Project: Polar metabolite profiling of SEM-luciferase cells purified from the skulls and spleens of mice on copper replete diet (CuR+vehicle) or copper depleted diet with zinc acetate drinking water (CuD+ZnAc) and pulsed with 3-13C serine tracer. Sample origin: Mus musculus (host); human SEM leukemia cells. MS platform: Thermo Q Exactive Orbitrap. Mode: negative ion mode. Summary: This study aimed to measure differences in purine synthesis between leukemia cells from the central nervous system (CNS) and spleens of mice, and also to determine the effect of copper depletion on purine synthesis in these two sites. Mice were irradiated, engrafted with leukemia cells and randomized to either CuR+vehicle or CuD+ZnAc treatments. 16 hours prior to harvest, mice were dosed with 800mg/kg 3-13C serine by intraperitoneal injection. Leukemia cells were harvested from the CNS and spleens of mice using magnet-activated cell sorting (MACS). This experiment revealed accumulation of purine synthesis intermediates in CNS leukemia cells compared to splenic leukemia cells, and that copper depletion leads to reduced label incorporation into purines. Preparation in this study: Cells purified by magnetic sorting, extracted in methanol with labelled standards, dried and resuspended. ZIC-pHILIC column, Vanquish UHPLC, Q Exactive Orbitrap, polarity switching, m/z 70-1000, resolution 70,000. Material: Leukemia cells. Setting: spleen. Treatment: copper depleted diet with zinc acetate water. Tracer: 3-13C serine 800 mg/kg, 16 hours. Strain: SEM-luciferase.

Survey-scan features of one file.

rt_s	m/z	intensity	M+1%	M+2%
723	82.996	5.3e5	-	-
723	154.981	5.0e5	-	-
723	91.717	4.3e5	-	-
723	198.014	3.5e5	-	-
723	390.982	3.3e5	-	-
723	393.050	3.1e5	-	-
723	156.031	2.5e5	-	-
723	111.999	2.2e5	-	-
724	154.994	1.3e6	-	-
724	107.996	1.1e6	-	-
724	344.978	5.0e5	-	-
724	476.897	3.7e5	-	-
724	335.063	3.0e5	-	-
724	227.021	2.6e5	-	-
725	197.967	7.1e5	-	-
725	459.907	6.1e5	-	-
725	96.004	5.9e5	-	-
725	305.052	5.7e5	-	-
725	167.989	4.9e5	-	-
725	123.986	4.2e5	-	-
725	411.060	3.3e5	-	-
725	308.981	2.4e5	-	-
726	153.991	2.9e6	-	-
726	106.999	1.5e6	-	-
726	155.976	7.7e5	-	-
726	236.998	6.7e5	-	-
726	201.987	4.2e5	-	-
726	91.717	3.8e5	-	-
726	396.973	3.5e5	-	-
726	201.983	3.1e5	-	-
727	226.019	1.2e6	-	-
727	154.008	7.2e5	-	-
727	144.997	3.0e5	-	-
727	126.002	2.9e5	-	-
727	124.023	2.3e5	-	-
729	504.949	5.0e5	-	-
729	197.960	4.2e5	-	-
729	397.965	3.2e5	-	-
729	461.905	2.7e5	-	-
729	291.037	2.7e5	-	-
730	402.012	1.5e6	-	-
730	198.064	1.1e6	-	-
730	337.042	7.3e5	-	-
730	259.046	6.3e5	-	-
730	272.973	4.8e5	-	-
730	259.985	4.2e5	-	-
730	265.021	2.6e5	-	-
730	385.064	2.6e5	-	-
730	259.978	2.0e5	-	-
731	357.028	8.0e5	-	-
731	252.469	4.0e5	-	-
731	197.967	3.9e5	-	-
731	132.030	3.9e5	-	-
731	521.958	2.9e5	-	-
731	373.023	2.7e5	-	-
731	213.977	2.4e5	-	-
732	85.030	2.5e6	-	-
732	503.947	1.5e6	-	-
732	319.032	1.1e6	-	-
732	73.030	5.3e5	-	-
732	260.475	3.3e5	-	-
732	263.476	2.1e5	-	-
732	559.098	1.8e5	-	-
733	286.920	1.5e6	9	-
733	349.042	1.2e6	-	-
733	233.031	3.0e5	-	-
733	264.976	2.9e5	-	-
733	263.041	2.6e5	-	-
733	380.053	2.4e5	-	-
733	286.069	2.3e5	-	-
733	158.010	1.7e5	-	-
734	230.530	1.6e6	20	-
734	462.068	1.2e6	23	-
734	381.049	8.7e5	-	-
734	461.059	7.2e5	-	-
734	267.073	5.4e5	-	-
734	193.024	3.0e5	-	-
734	322.046	2.6e5	-	-
734	449.059	2.5e5	-	-
734	119.035	2.1e5	-	-
734	219.015	1.8e5	-	-
734	206.046	1.5e5	-	-
736	304.080	9.6e5	-	-
736	383.048	5.3e5	-	-
736	257.031	3.8e5	-	-
736	171.030	1.9e5	-	-
736	82.961	1.3e5	-	-
736	202.073	1.2e5	-	-
737	339.058	1.8e6	17	-
737	315.037	2.4e5	-	-
738	516.966	3.1e5	-	-
738	118.009	1.7e5	-	-
738	318.048	1.5e5	-	-
738	291.009	1.5e5	-	-
738	235.985	1.5e5	-	-
738	523.076	1.3e5	-	-
738	454.093	1.3e5	-	-
738	297.244	1.2e5	-	-
738	148.994	9.5e4	-	-
739	130.999	3.0e5	-	-
